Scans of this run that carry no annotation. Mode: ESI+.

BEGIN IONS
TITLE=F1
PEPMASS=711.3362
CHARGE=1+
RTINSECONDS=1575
653.4965 999
613.6254 960
623.3503 866
693.4890 862
625.5643 374
648.7371 361
652.7173 325
635.5562 279
626.8557 276
581.4879 267
666.6108 257
526.4669 221
499.5856 219
672.7283 205
330.3502 204
593.3170 188
651.4781 187
655.3739 185
692.8308 184
521.5009 175
619.5585 173
392.3666 172
END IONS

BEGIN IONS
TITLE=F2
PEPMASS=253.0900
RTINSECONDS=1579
235.1736 999
211.1069 756
195.0287 495
193.0323 183
207.1987 163
197.1796 133
217.2528 113
177.1257 82
168.9745 50
123.1299 44
165.1159 41
END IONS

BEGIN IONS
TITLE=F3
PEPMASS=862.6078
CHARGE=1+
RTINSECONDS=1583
207.9980 999
184.0733 361
677.5468 252
655.5666 224
120.9664 178
775.5217 107
110.0218 46
END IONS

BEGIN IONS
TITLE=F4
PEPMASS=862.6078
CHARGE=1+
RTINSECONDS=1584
817.5088 999
677.6180 202
775.6364 141
844.6052 98
761.5631 92
655.6693 57
END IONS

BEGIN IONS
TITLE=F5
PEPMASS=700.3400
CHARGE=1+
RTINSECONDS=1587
655.3331 999
654.5323 100
682.5730 100
683.5087 58
END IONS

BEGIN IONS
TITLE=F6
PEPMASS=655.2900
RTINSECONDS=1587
599.2221 999
655.2845 723
543.1580 353
598.2233 145
542.1605 103
331.0940 50
411.0644 47
END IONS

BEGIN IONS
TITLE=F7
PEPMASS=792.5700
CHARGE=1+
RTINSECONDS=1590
184.0735 999
607.5591 385
465.2346 119
509.1983 88
95.0862 68
651.5270 60
185.0770 53
335.8256 47
516.4253 43
347.8304 41
399.1238 41
466.2410 41
683.2153 41
544.6362 40
149.9273 40
END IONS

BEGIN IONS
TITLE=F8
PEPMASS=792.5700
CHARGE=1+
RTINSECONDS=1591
607.6047 999
606.6123 155
605.5864 121
774.5885 120
651.5330 81
END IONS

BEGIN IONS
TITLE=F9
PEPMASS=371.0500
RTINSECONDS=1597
329.0026 999
355.0681 433
353.1201 297
259.1527 256
194.9931 236
310.9655 106
294.9456 104
128.9514 75
146.9851 72
241.0502 68
354.1562 42
END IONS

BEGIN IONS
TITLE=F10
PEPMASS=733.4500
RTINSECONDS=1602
184.0333 999
185.0021 201
715.4893 148
716.4744 79
635.6802 56
675.4011 47
END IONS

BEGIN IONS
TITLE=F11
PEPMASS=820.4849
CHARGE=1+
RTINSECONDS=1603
789.5037 999
635.6062 751
773.5504 631
802.5566 406
801.8550 155
679.6464 153
788.6721 100
184.0337 97
733.5059 96
761.6548 85
803.5857 81
634.5338 78
627.0833 68
784.6322 59
633.6298 59
762.4926 54
776.1202 49
785.5654 48
475.0388 46
766.6162 46
END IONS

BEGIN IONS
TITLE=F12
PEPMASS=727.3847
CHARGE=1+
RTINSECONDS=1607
669.3956 999
654.4219 901
629.5978 692
607.7482 159
653.4884 144
709.7012 119
369.2329 111
668.7136 98
667.5376 63
370.3119 60
END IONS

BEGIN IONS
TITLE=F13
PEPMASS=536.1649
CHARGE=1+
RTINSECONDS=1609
299.0624 999
281.0517 729
149.0451 553
415.0374 440
344.9767 232
359.0293 154
167.0557 128
221.0847 115
223.0639 103
341.0185 98
239.0952 62
326.9657 56
225.0431 45
END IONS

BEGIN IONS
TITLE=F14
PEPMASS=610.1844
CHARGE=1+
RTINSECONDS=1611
355.0703 999
285.0099 265
221.0846 261
299.0622 185
149.0451 161
239.0951 127
281.0518 126
415.0374 96
400.9849 96
418.9962 59
END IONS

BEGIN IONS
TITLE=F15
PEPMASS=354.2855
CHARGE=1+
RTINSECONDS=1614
103.0694 999
175.0220 672
337.1704 336
266.9246 133
336.1626 103
309.2004 46
END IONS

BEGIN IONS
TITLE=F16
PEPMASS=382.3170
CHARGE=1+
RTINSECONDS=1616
103.0504 999
175.0684 509
364.2758 336
337.1872 254
365.3384 160
338.2287 50
322.2659 44
END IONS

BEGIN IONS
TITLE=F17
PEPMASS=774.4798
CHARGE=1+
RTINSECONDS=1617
756.5527 999
589.6443 404
674.5148 136
184.0697 104
651.4841 83
633.7208 74
676.5825 73
385.2925 73
534.3839 69
757.5990 68
388.2193 57
742.5594 57
602.5081 53
687.3556 45
738.4736 45
390.1974 40
END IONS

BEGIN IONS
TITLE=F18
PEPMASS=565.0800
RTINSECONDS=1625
371.0434 999
547.3792 503
546.4776 236
505.3258 122
548.3012 90
477.1167 81
393.3424 76
341.2859 68
484.3576 61
419.4060 59
520.3823 58
375.2629 56
407.4003 52
372.0194 51
365.2423 49
455.2832 47
348.2227 43
518.4185 42
506.3217 42
504.4413 41
509.4334 40
END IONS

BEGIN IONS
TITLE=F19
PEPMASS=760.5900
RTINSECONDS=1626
183.9341 999
575.5383 403
505.0772 159
742.5425 149
520.3143 143
281.0580 117
502.3022 112
504.2342 83
283.0331 81
743.4629 62
429.1233 59
503.2800 59
431.0945 55
430.1793 49
282.0367 46
END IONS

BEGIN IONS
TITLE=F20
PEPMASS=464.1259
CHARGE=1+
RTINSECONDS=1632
109.1013 999
446.3680 963
445.3696 742
292.2983 717
95.0855 716
100.1121 617
123.0806 482
123.1167 397
111.0809 347
97.0643 343
151.9563 319
294.2590 289
236.7632 277
278.1416 275
90.0197 271
END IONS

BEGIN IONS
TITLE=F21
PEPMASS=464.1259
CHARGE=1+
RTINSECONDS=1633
447.1699 999
446.3839 957
419.2668 572
445.4505 399
404.3362 113
401.3395 108
334.2494 85
171.1151 65
406.3369 60
277.1985 59
390.3262 57
123.0599 54
429.2596 52
337.3114 51
403.4396 50
420.3152 49
417.6890 48
405.2785 48
310.3494 44
165.2160 44
375.3470 41
END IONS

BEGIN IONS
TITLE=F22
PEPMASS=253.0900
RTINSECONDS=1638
211.0924 999
235.1266 989
195.0236 931
193.1359 212
217.2224 189
207.2337 142
169.0410 130
197.1486 93
177.1400 78
179.2246 69
225.0907 63
235.8926 61
111.1301 60
211.9553 47
123.0341 44
147.0268 43
83.1127 40
END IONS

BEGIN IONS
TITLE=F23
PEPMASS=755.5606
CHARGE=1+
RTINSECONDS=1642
696.4570 999
737.3894 589
697.6013 550
738.4358 238
657.6333 209
661.5685 170
614.6223 164
184.0142 151
449.3294 128
568.6400 127
719.7815 120
656.4517 119
391.0924 115
679.4891 112
695.5110 111
711.2682 107
692.5535 100
489.2654 98
453.4423 96
666.9252 93
636.2515 92
668.0818 91
END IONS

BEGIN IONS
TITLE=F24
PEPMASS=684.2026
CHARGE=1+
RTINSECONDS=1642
359.0289 999
341.0182 631
355.0701 588
429.0896 341
221.0844 337
149.0450 269
225.0429 224
285.0094 208
239.0952 159
299.0625 148
281.0510 106
400.9851 105
418.9965 79
475.0056 64
167.0550 58
223.0632 52
END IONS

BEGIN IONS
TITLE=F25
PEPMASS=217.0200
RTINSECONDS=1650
175.9495 999
199.1703 929
157.1172 878
173.1175 837
155.1236 486
158.0162 217
175.1441 122
111.1035 119
189.0178 85
185.0999 72
199.9753 71
161.1375 69
133.1605 67
174.0904 60
147.0908 44
159.0965 43
END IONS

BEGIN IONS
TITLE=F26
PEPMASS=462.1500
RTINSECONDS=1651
445.1610 999
399.3430 152
417.1945 129
444.2878 109
443.3277 47
END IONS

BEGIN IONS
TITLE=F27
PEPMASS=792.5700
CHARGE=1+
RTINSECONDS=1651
184.0734 999
607.5569 275
185.0771 107
509.2008 64
465.2339 57
186.0787 49
END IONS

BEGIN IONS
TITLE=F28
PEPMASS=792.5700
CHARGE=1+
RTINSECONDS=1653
607.5674 999
774.5653 197
606.5935 167
605.6871 138
651.6401 63
END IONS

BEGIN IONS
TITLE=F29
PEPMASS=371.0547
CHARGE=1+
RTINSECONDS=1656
328.9734 999
355.0592 345
259.0843 300
194.9669 215
353.1241 213
241.0995 120
294.9423 115
311.1439 114
146.9548 90
128.9647 59
END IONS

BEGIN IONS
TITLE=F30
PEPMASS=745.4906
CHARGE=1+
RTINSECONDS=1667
700.5437 999
644.3196 923
191.0763 694
588.3650 529
532.2971 412
727.5763 209
508.3080 164
410.1833 129
647.6010 119
699.5492 94
466.2558 86
184.1617 83
325.2222 74
669.6030 70
604.6459 64
728.5574 64
685.5304 57
452.2764 57
658.1333 49
621.7159 48
682.7834 48
671.6184 46
END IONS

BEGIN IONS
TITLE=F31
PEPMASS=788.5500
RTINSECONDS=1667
184.0735 999
603.5346 270
277.1802 102
615.4614 84
647.4880 58
END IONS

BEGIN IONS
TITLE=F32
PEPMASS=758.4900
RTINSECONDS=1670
184.0089 999
503.1321 906
281.0333 713
429.1833 400
740.5579 227
699.5510 198
355.2118 143
341.0170 111
573.6035 82
282.0663 71
504.1564 70
741.5059 67
299.0607 60
660.5400 52
415.1707 50
698.8879 46
END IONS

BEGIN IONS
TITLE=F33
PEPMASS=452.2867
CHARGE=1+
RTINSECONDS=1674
407.2674 999
434.4261 461
435.4331 145
389.3122 103
433.5093 99
394.2112 72
416.3616 67
417.2212 48
END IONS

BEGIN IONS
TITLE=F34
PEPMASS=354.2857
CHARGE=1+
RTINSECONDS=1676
103.0513 999
175.0145 719
337.2125 349
336.3085 113
266.9895 61
END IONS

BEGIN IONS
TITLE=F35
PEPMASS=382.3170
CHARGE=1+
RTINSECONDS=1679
103.0372 999
175.0780 574
364.3085 394
337.3028 253
365.2716 148
322.2058 70
319.2042 49
270.2666 44
284.3307 41
340.6671 40
END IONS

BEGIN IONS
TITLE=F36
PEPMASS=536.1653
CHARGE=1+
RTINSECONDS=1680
299.0622 999
281.0515 744
149.0450 541
415.0372 457
344.9766 234
359.0290 152
167.0555 131
221.0844 117
341.0182 95
223.0637 92
239.0950 57
END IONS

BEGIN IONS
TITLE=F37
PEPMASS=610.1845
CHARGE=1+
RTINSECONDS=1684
355.0700 999
285.0098 309
221.0844 259
299.0620 202
149.0449 161
281.0514 130
239.0949 121
400.9847 112
311.2946 108
415.0370 92
418.9951 73
344.9775 63
266.9990 40
END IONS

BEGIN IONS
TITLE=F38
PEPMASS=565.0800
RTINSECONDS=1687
371.0416 999
547.4076 360
546.4735 191
460.0606 141
505.1714 95
548.4723 93
520.4261 75
507.4453 71
529.3414 65
506.7550 50
476.8658 48
341.2638 47
364.4045 40
END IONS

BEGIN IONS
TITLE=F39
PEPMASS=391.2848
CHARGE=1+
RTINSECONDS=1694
279.1307 999
148.9576 982
113.0565 305
166.9933 229
261.0825 209
71.1038 119
373.2814 93
END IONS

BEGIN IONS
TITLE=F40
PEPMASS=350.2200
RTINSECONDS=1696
332.2526 999
333.2734 348
276.2451 253
305.2847 218
287.2225 172
99.0546 115
113.1208 105
220.1696 102
292.1670 95
234.2456 90
236.2136 84
111.0656 75
181.1637 68
314.2096 60
115.0145 59
290.2269 58
237.1767 56
160.1924 54
308.2697 51
322.1612 51
252.2861 50
251.1771 50
END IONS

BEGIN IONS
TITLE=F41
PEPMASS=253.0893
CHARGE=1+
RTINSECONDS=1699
235.1113 999
210.9586 974
195.0377 804
59.0459 437
217.1774 214
193.0120 194
207.2189 144
197.0206 138
168.9731 100
177.0866 97
175.1009 75
141.0525 59
236.1024 51
147.1182 42
211.9970 40
209.2409 40
189.0614 40
END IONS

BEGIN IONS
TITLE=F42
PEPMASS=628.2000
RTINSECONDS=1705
371.0432 999
341.2825 572
593.0950 459
445.0871 402
223.0079 312
342.2419 167
355.0792 164
610.5790 135
611.4478 94
207.0248 92
241.0603 50
389.0566 46
269.2449 45
END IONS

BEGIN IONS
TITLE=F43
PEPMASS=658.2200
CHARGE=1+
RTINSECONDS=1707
373.0610 999
371.0682 592
447.1000 477
372.0681 409
595.1041 359
357.0768 341
222.9686 272
355.0255 212
446.1011 149
224.9560 141
356.0277 139
445.0365 136
224.0428 92
206.9528 88
209.0112 50
297.0412 42
431.0539 41
END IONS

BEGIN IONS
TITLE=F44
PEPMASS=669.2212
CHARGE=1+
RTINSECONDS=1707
571.5989 999
651.4589 673
484.5347 665
605.5461 422
652.6965 383
650.6709 313
606.6019 282
595.4658 275
609.8276 261
597.8238 212
482.7284 186
634.4613 155
623.5427 150
613.3568 150
635.3859 144
625.3256 144
587.5805 143
458.2643 142
654.0926 140
611.5215 135
539.4791 135
584.2242 130
END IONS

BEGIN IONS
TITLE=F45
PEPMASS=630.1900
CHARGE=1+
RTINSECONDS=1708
373.0736 999
595.1149 787
371.0844 576
447.1423 497
223.0371 440
372.0717 412
612.6603 303
357.1111 253
225.0948 247
446.1336 187
445.1661 178
224.0836 122
341.3008 122
206.9924 103
593.9789 97
240.8731 73
613.3293 72
356.0784 61
355.0987 58
611.4361 55
448.0844 54
243.1157 47
END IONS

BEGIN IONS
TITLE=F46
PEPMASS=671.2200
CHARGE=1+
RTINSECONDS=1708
653.4948 999
573.6471 755
652.7288 464
611.5651 440
572.5698 389
613.4216 365
654.3285 343
583.4393 298
511.4536 296
255.2568 228
595.5300 224
551.6558 219
626.6565 218
594.3873 215
590.6506 213
608.4842 205
656.0908 203
641.4205 185
625.7219 183
449.0574 181
523.2844 169
375.2256 164
END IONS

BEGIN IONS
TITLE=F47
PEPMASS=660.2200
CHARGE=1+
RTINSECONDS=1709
373.0811 999
375.0926 613
374.0767 459
449.1289 429
597.1960 402
357.0790 352
447.1484 331
372.1115 284
224.9845 264
359.0403 226
223.0122 208
448.1314 207
371.0924 204
358.0750 196
596.5442 138
224.0143 135
356.0677 95
208.9563 92
355.0984 81
299.0246 62
226.1149 54
207.0276 52
END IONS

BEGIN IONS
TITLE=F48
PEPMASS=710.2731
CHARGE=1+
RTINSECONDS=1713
525.4734 999
692.5916 773
445.2278 646
623.4578 622
693.4690 606
647.6005 581
650.4852 424
371.0650 423
691.8793 411
665.4214 385
652.4840 353
383.7469 349
207.0243 333
593.2411 331
629.6420 300
223.1022 272
651.5145 251
503.0664 247
592.4677 239
354.2778 238
566.4240 236
550.5662 224
END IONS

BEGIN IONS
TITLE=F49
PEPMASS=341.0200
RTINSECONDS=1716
285.2163 999
267.2202 634
324.8792 512
323.2334 328
95.1259 281
109.1333 272
281.2087 254
123.1098 199
326.0231 193
81.0537 175
83.1076 156
249.2610 151
299.2587 150
137.1074 122
322.2591 118
151.1528 113
296.1191 101
295.1649 78
193.1575 75
209.0988 74
280.2135 68
125.1368 65
END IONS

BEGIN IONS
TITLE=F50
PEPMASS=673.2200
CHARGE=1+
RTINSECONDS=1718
655.4797 999
654.5967 406
656.5533 403
638.4720 307
613.3771 283
637.4417 273
484.7928 261
382.2668 259
627.5560 242
610.5089 225
615.5035 224
425.4065 223
578.1959 178
631.5005 167
596.2858 160
543.1251 148
599.4274 142
574.5956 135
575.4263 133
614.2572 131
281.0172 127
400.2489 126
END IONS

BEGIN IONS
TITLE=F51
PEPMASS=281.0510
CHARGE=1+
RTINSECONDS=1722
263.3037 999
245.2620 169
235.2711 122
197.2148 99
223.0961 94
221.0438 84
224.0918 77
151.1369 73
123.1114 66
105.0226 66
239.1548 59
193.1325 59
169.1377 54
264.2658 52
165.1382 51
155.0222 50
211.1409 50
149.0566 46
253.1530 44
135.0876 42
END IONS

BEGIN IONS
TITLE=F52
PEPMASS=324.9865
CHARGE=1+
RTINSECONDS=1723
307.1779 999
289.2446 139
279.2144 130
306.2657 108
267.2383 97
265.1159 90
308.1844 80
269.1828 78
283.0643 62
237.1595 61
179.0951 53
197.1890 49
183.0386 47
209.0776 41
END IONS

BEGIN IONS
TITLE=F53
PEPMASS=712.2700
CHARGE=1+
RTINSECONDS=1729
694.4885 999
649.4745 454
631.5322 387
614.5452 369
695.8613 315
668.7247 285
669.5355 281
693.8147 277
566.7876 261
600.5660 249
522.2291 238
591.3696 223
625.3966 214
654.2253 208
355.1419 206
652.3278 199
582.4005 191
636.6453 188
620.0798 184
571.5128 179
709.9364 179
527.4324 165
END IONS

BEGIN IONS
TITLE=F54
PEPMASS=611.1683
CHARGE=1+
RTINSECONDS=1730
357.0682 999
355.0701 635
285.0098 373
356.0714 349
221.0844 281
287.0063 265
149.0449 261
299.0614 225
239.0952 176
286.0099 159
301.0594 151
281.0517 136
402.9821 133
223.0809 117
417.0338 113
222.0856 110
420.9899 106
283.0488 90
300.0613 84
151.0411 74
227.1643 62
282.0522 61
END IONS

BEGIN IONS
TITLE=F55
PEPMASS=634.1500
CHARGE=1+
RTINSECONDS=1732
634.1526 999
617.4927 42
616.4915 27
615.5426 25
602.5676 14
293.2827 10
END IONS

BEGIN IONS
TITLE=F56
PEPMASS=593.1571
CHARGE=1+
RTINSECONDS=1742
354.9964 999
575.5175 722
533.3712 323
195.0198 294
547.4605 256
576.5956 229
574.5416 220
371.1452 202
399.3061 181
535.3951 163
577.2368 142
461.3047 141
585.0605 133
551.2667 111
518.1846 106
309.3218 96
477.2888 88
452.3444 88
329.2199 82
421.2261 81
495.3139 81
557.3837 79
END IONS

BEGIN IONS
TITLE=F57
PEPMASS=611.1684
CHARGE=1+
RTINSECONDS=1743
356.0708 999
355.0700 645
221.0844 281
285.0099 279
149.0450 243
286.0100 191
299.0622 167
300.0622 144
222.0843 135
401.9847 122
281.0507 119
239.0946 110
282.0527 104
416.0378 97
240.0957 93
400.9853 71
419.9968 67
415.0385 52
167.0558 45
344.9783 44
345.9833 42
END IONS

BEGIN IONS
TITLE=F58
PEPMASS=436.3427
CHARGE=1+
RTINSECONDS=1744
100.1122 999
98.9843 497
149.0239 180
251.0448 115
210.9510 88
294.1848 54
203.9092 48
END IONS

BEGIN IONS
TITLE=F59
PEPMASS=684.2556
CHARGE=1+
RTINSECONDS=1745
359.0290 999
355.0703 675
341.0182 663
429.0891 371
221.0844 336
149.0450 328
225.0431 314
285.0101 239
299.0626 173
239.0950 166
281.0518 146
400.9847 119
167.0555 66
418.9953 60
475.0074 55
223.0637 52
END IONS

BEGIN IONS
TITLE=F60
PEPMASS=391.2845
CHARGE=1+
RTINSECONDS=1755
148.9558 999
279.0986 991
261.0621 626
113.0827 563
233.0133 232
166.9549 208
85.1132 133
141.0578 103
251.1278 83
289.0936 76
373.3622 70
END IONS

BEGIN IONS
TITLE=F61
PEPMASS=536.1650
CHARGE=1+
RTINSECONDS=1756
299.0621 999
281.0516 764
149.0450 696
344.9766 372
167.0556 164
415.0372 138
359.0291 125
221.0845 117
225.0433 92
326.9664 86
341.0184 79
223.0636 72
239.0948 59
147.0659 44
END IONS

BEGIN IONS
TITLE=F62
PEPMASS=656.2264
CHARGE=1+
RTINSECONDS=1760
371.1121 999
445.1057 401
355.0681 357
223.0147 248
593.1032 192
206.9747 75
297.0628 41
END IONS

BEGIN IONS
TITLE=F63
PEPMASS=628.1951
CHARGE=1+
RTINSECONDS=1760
371.0433 999
341.2740 772
222.9354 418
593.1064 322
342.3003 310
445.0580 272
610.5460 198
355.0304 169
611.4669 103
269.2028 75
296.9695 70
206.9482 63
565.4199 60
609.6935 60
389.1246 58
203.1465 57
583.4441 56
511.3891 48
END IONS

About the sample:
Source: Mus musculus
Instrument: LTQ Orbitrap Velos
Time: 4 days
Material: lung
Method: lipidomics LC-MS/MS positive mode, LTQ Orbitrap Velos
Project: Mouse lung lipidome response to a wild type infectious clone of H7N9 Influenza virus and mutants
